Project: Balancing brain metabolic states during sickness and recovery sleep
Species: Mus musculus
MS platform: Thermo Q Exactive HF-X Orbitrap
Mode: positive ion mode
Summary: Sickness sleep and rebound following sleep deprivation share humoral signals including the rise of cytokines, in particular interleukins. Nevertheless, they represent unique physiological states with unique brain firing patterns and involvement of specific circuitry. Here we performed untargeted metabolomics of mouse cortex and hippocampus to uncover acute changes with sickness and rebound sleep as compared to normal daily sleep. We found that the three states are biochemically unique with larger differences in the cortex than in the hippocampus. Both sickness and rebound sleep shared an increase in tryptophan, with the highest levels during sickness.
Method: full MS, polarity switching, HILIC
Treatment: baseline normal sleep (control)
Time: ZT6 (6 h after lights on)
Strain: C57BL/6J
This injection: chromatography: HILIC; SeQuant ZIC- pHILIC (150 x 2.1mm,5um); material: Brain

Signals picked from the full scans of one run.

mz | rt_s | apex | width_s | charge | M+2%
176.9673 | 1130 | 7.0e5 | 18 | - | -
259.9662 | 1130 | 7.0e5 | 122 | - | -
176.9900 | 1130 | 6.7e5 | 35 | - | -
728.8218 | 1130 | 6.6e5 | 78 | - | -
352.9240 | 1130 | 4.0e5 | 20 | - | -
215.0941 | 1130 | 2.3e5 | 186 | - | -
252.9927 | 1130 | 1.5e5 | 72 | - | -
173.1172 | 1130 | 1.2e5 | 54 | - | -
98.9841 | 1131 | 1.1e6 | 17 | - | -
193.9935 | 1131 | 2.5e5 | 15 | - | -
143.1067 | 1132 | 1.8e6 | 53 | 1 | -
552.8566 | 1132 | 1.6e6 | 97 | - | -
376.8927 | 1132 | 1.3e6 | 96 | - | -
393.9194 | 1132 | 4.6e5 | 90 | - | -
113.0596 | 1132 | 4.1e5 | 216 | - | -
195.1015 | 1133 | 2.3e5 | 77 | - | -
176.9832 | 1133 | 1.3e5 | 28 | - | -
256.1904 | 1133 | 1.2e5 | 57 | - | -
147.1015 | 1134 | 1.3e5 | 38 | - | -
135.1015 | 1136 | 2.8e6 | 14 | - | -
394.8909 | 1136 | 9.1e5 | 167 | - | -
176.9669 | 1136 | 6.9e5 | 12 | - | -
160.1332 | 1136 | 2.7e5 | 84 | - | -
176.9845 | 1136 | 1.4e5 | 12 | - | -
183.0804 | 1136 | 1.3e5 | 23 | - | -
111.0804 | 1137 | 4.8e5 | 223 | - | -
97.0648 | 1137 | 3.4e5 | 101 | - | -
176.9912 | 1138 | 4.9e5 | 29 | - | -
143.0703 | 1138 | 1.3e5 | 23 | - | -
750.8040 | 1140 | 1.5e5 | 15 | - | -
194.0044 | 1140 | 1.4e5 | 32 | - | -
926.7528 | 1140 | 1.3e5 | 11 | - | -
193.9936 | 1141 | 1.6e5 | 6 | - | -
574.8386 | 1142 | 2.8e5 | 38 | - | -
122.0811 | 1143 | 2.3e6 | 12 | - | -
124.0968 | 1143 | 2.2e6 | 5 | - | -
115.0753 | 1143 | 1.3e6 | 301 | - | -
129.0909 | 1143 | 1.1e6 | 336 | - | -
129.1273 | 1143 | 3.5e5 | 292 | - | -
217.1796 | 1143 | 3.3e5 | 86 | - | -
164.0668 | 1145 | 1.3e5 | 14 | - | -
124.0967 | 1146 | 2.3e6 | 3 | - | -
119.0395 | 1146 | 4.8e5 | 37 | - | -
454.8698 | 1146 | 1.4e5 | 16 | - | -
150.1125 | 1146 | 1.2e5 | 71 | - | -
143.1066 | 1147 | 1.7e6 | 47 | - | -
136.0215 | 1147 | 1.4e6 | 323 | - | -
398.8746 | 1147 | 3.3e5 | 23 | - | -
198.0008 | 1147 | 1.4e5 | 14 | - | -
102.0549 | 1147 | 1.4e5 | 38 | - | -
396.8986 | 1148 | 4.8e5 | 19 | - | -
253.9643 | 1148 | 3.7e5 | 42 | - | -
143.0396 | 1149 | 4.6e5 | 49 | - | -
271.9747 | 1149 | 3.7e5 | 48 | - | -
596.8077 | 1149 | 1.7e5 | 10 | - | -
233.9676 | 1149 | 1.2e5 | 10 | - | -
122.0811 | 1150 | 2.6e6 | 23 | - | -
195.0878 | 1150 | 3.2e5 | 27 | - | -
197.0167 | 1150 | 1.8e5 | 19 | - | -
156.9906 | 1150 | 1.7e5 | 24 | - | -
296.9168 | 1150 | 1.6e5 | 19 | - | -
236.9088 | 1150 | 1.5e5 | 21 | - | -
212.0902 | 1151 | 4.3e5 | 8 | - | -
374.8941 | 1151 | 3.2e5 | 17 | - | -
438.8548 | 1151 | 1.8e5 | 14 | - | -
418.8803 | 1151 | 1.3e5 | 10 | - | -
434.8829 | 1151 | 1.2e5 | 16 | - | -
410.0405 | 1153 | 1.6e5 | 19 | - | -
420.8565 | 1153 | 1.4e5 | 14 | - | -
224.0631 | 1154 | 1.8e5 | 10 | - | -
242.9169 | 1154 | 1.4e5 | 13 | - | -
396.8762 | 1154 | 1.2e5 | 15 | - | -
223.0635 | 1155 | 1.4e6 | 10 | 1 | 8
220.9350 | 1155 | 8.1e5 | 17 | - | -
254.9482 | 1155 | 7.7e5 | 30 | - | -
236.9378 | 1155 | 5.5e5 | 40 | - | -
383.2170 | 1155 | 3.7e5 | 11 | - | -
416.8728 | 1155 | 3.7e5 | 19 | - | -
365.2066 | 1155 | 3.1e5 | 11 | - | -
258.9196 | 1155 | 2.4e5 | 17 | - | -
219.9940 | 1155 | 2.1e5 | 40 | - | -
414.8864 | 1155 | 1.7e5 | 18 | - | -
298.9121 | 1155 | 1.6e5 | 17 | - | -
225.0427 | 1155 | 1.2e5 | 8 | - | -
400.2437 | 1156 | 2.7e5 | 13 | - | -
390.3210 | 1156 | 1.7e5 | 8 | - | -
318.2998 | 1156 | 1.6e5 | 7 | - | -
200.1643 | 1156 | 1.5e5 | 11 | - | -
132.1019 | 1157 | 3.3e6 | 41 | 1 | -
228.1957 | 1157 | 2.0e6 | 7 | 1 | -
234.1851 | 1157 | 1.2e6 | 9 | 1 | -
161.0961 | 1157 | 1.1e6 | 11 | 1 | -
419.3150 | 1157 | 8.0e5 | 8 | 1 | -
276.9302 | 1157 | 7.9e5 | 17 | - | -
391.2838 | 1157 | 7.3e5 | 11 | 1 | -
275.1751 | 1157 | 6.4e5 | 7 | - | -
220.1331 | 1157 | 5.8e5 | 9 | - | -
201.1484 | 1157 | 5.3e5 | 10 | - | -
310.2010 | 1157 | 3.9e5 | 9 | - | -
244.2269 | 1157 | 3.8e5 | 7 | - | -
272.2581 | 1157 | 3.8e5 | 7 | - | -
230.2478 | 1157 | 3.5e5 | 8 | - | -
229.1797 | 1157 | 3.2e5 | 8 | - | -
205.0859 | 1157 | 2.9e5 | 13 | - | -
212.1644 | 1157 | 2.8e5 | 9 | - | -
424.2629 | 1157 | 2.8e5 | 7 | - | -
313.1906 | 1157 | 2.8e5 | 8 | - | -
290.2685 | 1157 | 2.7e5 | 9 | - | -
226.1800 | 1157 | 2.6e5 | 9 | - | -
258.2789 | 1157 | 2.5e5 | 5 | - | -
107.0491 | 1157 | 2.4e5 | 15 | - | -
295.1723 | 1157 | 2.3e5 | 7 | - | -
197.1536 | 1157 | 2.2e5 | 14 | - | -
135.1168 | 1157 | 2.2e5 | 15 | - | -
209.1536 | 1157 | 2.2e5 | 9 | - | -
175.1077 | 1157 | 2.2e5 | 17 | - | -
801.5513 | 1157 | 2.2e5 | 6 | - | -
217.1586 | 1157 | 2.1e5 | 9 | - | -
406.2218 | 1157 | 2.0e5 | 9 | - | -
259.1691 | 1157 | 1.8e5 | 5 | - | -
197.1284 | 1157 | 1.7e5 | 9 | - | -
214.1799 | 1157 | 1.6e5 | 11 | - | -
336.1801 | 1157 | 1.6e5 | 10 | - | -
294.2059 | 1157 | 1.5e5 | 11 | - | -
250.0507 | 1157 | 1.5e5 | 29 | - | -
473.3186 | 1157 | 1.5e5 | 14 | - | -
311.2362 | 1157 | 1.5e5 | 6 | - | -
147.0804 | 1157 | 1.4e5 | 23 | - | -
530.4412 | 1157 | 1.4e5 | 6 | - | -
240.2320 | 1157 | 1.4e5 | 11 | - | -
212.2007 | 1157 | 1.4e5 | 7 | - | -
128.9535 | 1157 | 1.4e5 | 16 | - | -
433.3306 | 1157 | 1.4e5 | 9 | - | -
362.2897 | 1157 | 1.4e5 | 7 | - | -
188.1645 | 1157 | 1.4e5 | 25 | - | -
216.1957 | 1157 | 1.3e5 | 10 | - | -
195.1743 | 1157 | 1.2e5 | 14 | - | -
332.9253 | 1157 | 1.2e5 | 21 | - | -
203.1065 | 1157 | 1.2e5 | 8 | - | -
663.4530 | 1158 | 2.2e6 | 7 | 1 | 12
647.4580 | 1158 | 1.9e6 | 8 | 1 | -
383.3151 | 1158 | 1.8e6 | 7 | 1 | -
224.2008 | 1158 | 9.6e5 | 8 | - | -
191.0855 | 1158 | 7.6e5 | 8 | 1 | -
680.4795 | 1158 | 6.9e5 | 7 | 1 | -
228.2321 | 1158 | 6.6e5 | 8 | 1 | -
282.2788 | 1158 | 6.0e5 | 7 | - | -
310.3100 | 1158 | 6.0e5 | 8 | - | -
447.3463 | 1158 | 4.4e5 | 7 | - | -
521.3808 | 1158 | 4.1e5 | 7 | - | -
256.2633 | 1158 | 4.1e5 | 7 | - | -
211.1693 | 1158 | 3.9e5 | 7 | - | -
198.1852 | 1158 | 3.7e5 | 7 | - | -
210.1853 | 1158 | 3.4e5 | 9 | - | -
321.3148 | 1158 | 3.3e5 | 8 | - | -
194.1539 | 1158 | 3.3e5 | 7 | - | -
209.1899 | 1158 | 3.2e5 | 8 | - | -
245.2010 | 1158 | 3.1e5 | 7 | - | -
177.1274 | 1158 | 3.0e5 | 9 | - | -
473.3986 | 1158 | 2.9e5 | 7 | - | -
179.0702 | 1158 | 2.6e5 | 8 | - | -
166.0863 | 1158 | 2.5e5 | 9 | - | -
254.2476 | 1158 | 2.5e5 | 6 | - | -
238.1800 | 1158 | 2.4e5 | 8 | - | -
209.1648 | 1158 | 2.3e5 | 6 | - | -
490.4250 | 1158 | 2.2e5 | 7 | - | -
161.0597 | 1158 | 2.1e5 | 9 | - | -
116.0528 | 1158 | 2.1e5 | 8 | - | -
531.4400 | 1158 | 2.1e5 | 8 | - | -
300.2894 | 1158 | 2.0e5 | 7 | - | -
246.1963 | 1158 | 2.0e5 | 7 | - | -
366.3726 | 1158 | 2.0e5 | 8 | - | -
182.1176 | 1158 | 1.9e5 | 9 | - | -
336.3257 | 1158 | 1.9e5 | 8 | - | -
242.2476 | 1158 | 1.9e5 | 10 | - | -
268.1904 | 1158 | 1.9e5 | 13 | - | -
133.1011 | 1158 | 1.8e5 | 16 | - | -
222.1486 | 1158 | 1.8e5 | 10 | - | -
278.2112 | 1158 | 1.8e5 | 7 | - | -
232.1807 | 1158 | 1.8e5 | 6 | - | -
172.1331 | 1158 | 1.8e5 | 19 | - | -
223.2055 | 1158 | 1.8e5 | 7 | - | -
98.0600 | 1158 | 1.7e5 | 10 | - | -
191.1794 | 1158 | 1.7e5 | 14 | - | -
280.2632 | 1158 | 1.7e5 | 5 | - | -
225.1848 | 1158 | 1.6e5 | 11 | - | -
117.0698 | 1158 | 1.6e5 | 16 | - | -
208.1696 | 1158 | 1.6e5 | 9 | - | -
193.1587 | 1158 | 1.6e5 | 14 | - | -
354.9075 | 1158 | 1.6e5 | 21 | - | -
402.3727 | 1158 | 1.5e5 | 7 | - | -
493.3497 | 1158 | 1.5e5 | 6 | - | -
165.0910 | 1158 | 1.5e5 | 15 | - | -
340.3568 | 1158 | 1.5e5 | 6 | - | -
163.1117 | 1158 | 1.5e5 | 11 | - | -
170.1539 | 1158 | 1.5e5 | 9 | - | -
180.1019 | 1158 | 1.4e5 | 18 | - | -
299.2576 | 1158 | 1.4e5 | 13 | - | -
240.1956 | 1158 | 1.4e5 | 7 | - | -
137.1325 | 1158 | 1.3e5 | 21 | - | -
